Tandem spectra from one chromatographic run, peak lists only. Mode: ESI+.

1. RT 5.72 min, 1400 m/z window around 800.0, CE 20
strong (>30%): 145.061 249.075 249.088 312.150 317.085 317.104
medium (5-30%): 105.027 127.043 127.051 145.053 231.072 249.104 250.087 267.100 295.118 312.111 313.158 318.113

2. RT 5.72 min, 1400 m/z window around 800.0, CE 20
strong (>30%): 127.049 145.058 249.075 249.088 312.149 317.085 317.112
medium (5-30%): 181.118 231.070 295.114 295.130 313.148 313.161 318.077 318.106 318.125 333.082 333.097

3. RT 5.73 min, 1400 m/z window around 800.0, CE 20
strong (>30%): 127.049 145.057 249.083 312.152 317.092 317.112
medium (5-30%): 181.111 231.067 250.087 295.128 313.143 313.167 317.060 318.099 318.118 333.065 333.088 333.099

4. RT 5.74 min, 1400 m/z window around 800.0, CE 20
strong (>30%): 127.051 145.059 249.081 312.150 317.089 317.108
medium (5-30%): 181.109 231.067 312.126 312.191 317.155 318.097 318.112 333.089
weak (<5%): 318.128 333.064

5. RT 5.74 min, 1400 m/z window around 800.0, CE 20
strong (>30%): 145.059 249.082 312.149 312.164 317.082 317.103
medium (5-30%): 127.051 181.114 215.115 231.068 231.077 313.151 313.167 318.096 318.119 333.083 333.102
weak (<5%): 313.140

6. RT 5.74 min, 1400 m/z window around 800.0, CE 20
strong (>30%): 127.049 145.060 249.082 312.149 317.098 317.115
medium (5-30%): 145.044 249.061 250.088 312.117 318.083 318.109 318.121 333.076
weak (<5%): 312.200 317.158 333.060 333.095

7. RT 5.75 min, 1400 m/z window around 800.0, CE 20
strong (>30%): 127.047 145.060 249.082 312.143 312.158 317.104
medium (5-30%): 181.112 215.124 231.079 312.119 318.092 318.116
weak (<5%): 317.154

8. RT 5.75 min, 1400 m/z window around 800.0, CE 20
strong (>30%): 127.049 145.060 249.078 312.154 317.107
medium (5-30%): 215.114 215.125 231.068 250.086 312.132 312.179 313.150 313.158 318.107 333.091 333.111
weak (<5%): 317.158 318.124

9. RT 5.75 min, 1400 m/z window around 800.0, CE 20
strong (>30%): 145.057 215.126 249.085 312.154 317.102
medium (5-30%): 127.051 231.064 231.071 312.124 318.087 318.098 318.116 333.080
weak (<5%): 318.137 333.060 333.100

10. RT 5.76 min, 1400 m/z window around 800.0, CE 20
strong (>30%): 127.047 145.061 249.080 312.141 312.156 317.098 317.105
medium (5-30%): 215.104 215.115 215.125 231.070 231.077 312.171 313.186 318.103 318.122 333.078 333.093

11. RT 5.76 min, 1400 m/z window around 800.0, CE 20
strong (>30%): 127.048 145.060 215.122 249.082 312.158 317.103
medium (5-30%): 215.111 231.067 231.082 249.111 295.118 312.118 313.134 313.147 313.162 318.097 333.071 333.089

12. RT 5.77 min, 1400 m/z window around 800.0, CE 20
strong (>30%): 127.047 145.059 249.080 312.150 312.165 317.082 317.109
medium (5-30%): 215.121 231.052 231.064 231.073 295.119 295.131 312.121 316.100 317.144 318.124 333.083

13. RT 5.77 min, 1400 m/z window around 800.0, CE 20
strong (>30%): 127.051 145.062 231.068 249.081 312.153 317.081 317.109
medium (5-30%): 105.030 145.051 181.103 181.111 215.123 312.137 313.161 316.107 317.144 318.103 318.122

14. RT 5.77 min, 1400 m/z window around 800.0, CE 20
strong (>30%): 127.049 145.062 231.065 249.080 312.143 312.158 317.108
medium (5-30%): 105.025 215.123 295.135 295.150 312.193 313.148 313.162 316.113 317.070 318.107
weak (<5%): 316.097

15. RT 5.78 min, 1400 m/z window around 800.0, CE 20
strong (>30%): 127.050 145.062 231.068 249.083 312.154 317.106
medium (5-30%): 105.029 215.123 231.047 231.079 250.075 250.091 312.126 318.086 318.110 333.077 333.090
weak (<5%): 317.159

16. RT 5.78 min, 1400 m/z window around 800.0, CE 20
strong (>30%): 127.050 145.058 249.082 312.152 317.107
medium (5-30%): 105.027 109.038 145.043 231.068 250.086 313.163 318.082 318.109
weak (<5%): 317.046 317.162

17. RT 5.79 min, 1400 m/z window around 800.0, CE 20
strong (>30%): 105.027 127.049 145.058 231.073 249.082 317.107
medium (5-30%): 213.057 215.124 312.113 312.132 312.155 318.092 318.114 333.071 333.097 461.162
weak (<5%): 317.046 333.087

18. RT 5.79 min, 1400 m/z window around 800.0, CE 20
strong (>30%): 127.049 145.062 231.060 231.074 249.082 312.153 317.104
medium (5-30%): 105.029 215.121 227.122 295.132 295.145 316.094 316.111 317.151 318.121 333.085

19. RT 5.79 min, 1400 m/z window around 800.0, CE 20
strong (>30%): 127.051 145.061 231.062 231.074 249.082 317.082 317.109
medium (5-30%): 105.027 109.038 213.057 215.124 227.114 227.130 250.089 312.157 318.094 318.111 461.160

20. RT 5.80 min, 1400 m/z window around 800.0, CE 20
strong (>30%): 105.029 127.049 145.058 231.064 249.082 312.152 317.089 317.106 317.122
medium (5-30%): 105.019 109.040 213.055 227.120 312.130 312.164 316.112 317.068 318.097

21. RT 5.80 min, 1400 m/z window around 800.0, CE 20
strong (>30%): 105.029 127.049 145.060 227.120 231.069 249.082 317.082 317.103 317.115
medium (5-30%): 109.039 249.059 312.133 312.158 316.116 318.091 318.118 333.099 339.091

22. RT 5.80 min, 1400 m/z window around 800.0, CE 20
strong (>30%): 105.029 127.049 145.060 231.065 231.085 249.082 312.152 317.097 317.117
medium (5-30%): 109.039 145.044 213.053 227.115 227.131 250.085 250.093 312.164 318.127

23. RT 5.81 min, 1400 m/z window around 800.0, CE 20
strong (>30%): 105.028 127.049 145.057 145.064 227.117 231.065 249.079 317.102
medium (5-30%): 109.038 213.051 295.132 312.140 312.158 318.080 318.102 318.117
weak (<5%): 295.114 312.185

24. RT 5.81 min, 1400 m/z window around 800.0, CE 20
strong (>30%): 105.027 127.050 145.061 227.121 231.069 249.083 317.086 317.109
medium (5-30%): 109.038 213.052 213.058 250.080 273.076 277.113 295.121 312.139 312.152 317.129

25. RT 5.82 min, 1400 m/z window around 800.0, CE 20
strong (>30%): 105.024 127.049 145.062 231.068 249.080 317.109
medium (5-30%): 109.040 213.045 213.059 213.069 227.109 227.126 231.044 273.077 273.094 295.120 312.154 318.116

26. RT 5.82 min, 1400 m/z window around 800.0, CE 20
strong (>30%): 105.026 127.049 145.062 231.063 231.070 249.082 317.109
medium (5-30%): 109.040 145.048 199.123 213.057 227.112 227.124 249.055 273.068 312.152 312.170 317.081

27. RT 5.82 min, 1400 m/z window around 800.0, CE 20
strong (>30%): 105.029 127.050 145.061 227.123 231.068 249.082 317.107
medium (5-30%): 109.037 199.118 209.111 213.053 213.072 231.051 232.071 273.083 295.114 312.158 318.115

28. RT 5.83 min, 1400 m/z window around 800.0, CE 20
strong (>30%): 105.029 127.049 145.060 227.120 231.067 249.080 317.109
medium (5-30%): 109.039 213.050 213.064 273.077 273.090 277.114 295.121 312.148 312.163 318.115 339.100

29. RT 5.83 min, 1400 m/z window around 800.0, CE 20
strong (>30%): 105.028 127.049 145.061 227.123 231.063 249.080 317.104
medium (5-30%): 109.038 116.081 189.052 213.051 227.100 232.073 249.055 250.089 273.064 273.083 317.129

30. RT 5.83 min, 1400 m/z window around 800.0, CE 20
strong (>30%): 105.028 109.039 127.049 145.061 213.057 227.124 231.068 249.083
medium (5-30%): 105.018 145.047 189.057 213.040 273.069 273.083 277.122 295.123 317.077 317.109

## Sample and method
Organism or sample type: Centella asiatica
MS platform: Waters Synapt-XS
Study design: Callus of Centella asiatica was grown under white fluorescent light, giving white callus, or under white LED light, giving purple callus. Methanolic extracts of the two callus lines were profiled by untargeted UHPLC-HDMS to find newly synthesised anthocyanins and co-pigments.
This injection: material: callus; extract: methanol; callus colour: purple; treatment: white LED light; method: HSS T3 C18 reversed phase, positive ESI, Synapt XS
Title: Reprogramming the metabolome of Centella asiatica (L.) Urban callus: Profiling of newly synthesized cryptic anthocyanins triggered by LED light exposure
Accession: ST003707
